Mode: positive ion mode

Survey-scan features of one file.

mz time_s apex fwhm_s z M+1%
678.684 953 4.2e1 5 - -
599.398 953 2.3e1 4 - -
484.483 953 2.2e1 6 - -
478.433 953 1.7e1 11 - -
616.574 953 5.5e1 28 - -
565.540 953 5.3e1 9 - -
577.554 953 4.5e1 7 - -
663.649 953 3.8e1 12 - -
586.532 953 3.4e1 6 - -
525.517 953 3.1e1 8 - -
703.658 953 2.8e1 4 - -
814.502 953 1.6e1 2 - -
624.636 954 6.1e1 4 - -
602.555 954 6.0e1 29 - -
588.542 954 5.8e1 24 - -
658.624 954 4.8e1 9 - -
591.558 954 4.5e1 14 - -
652.665 954 4.2e1 5 - -
284.913 954 2.9e1 7 - -
677.650 954 2.8e1 4 - -
698.653 954 2.7e1 7 - -
615.566 954 2.2e1 6 - -
720.720 954 2.2e1 5 - -
464.419 954 1.3e1 4 - -
616.420 954 1.2e1 5 - -
557.595 954 1.0e1 5 - -
610.610 954 5.7e1 3 - -
652.646 954 5.3e1 8 - -
609.598 954 4.0e1 6 - -
113.014 954 3.6e1 9 - -
570.591 954 2.9e1 10 - -
558.491 954 2.6e1 5 - -
673.625 954 2.6e1 5 - -
527.528 954 1.9e1 5 - -
452.420 954 1.6e1 5 - -
732.743 954 1.5e1 3 - -
513.398 954 9.1e0 5 - -
522.498 955 5.9e1 20 - -
540.546 955 5.5e1 8 - -
605.573 955 5.4e1 19 - -
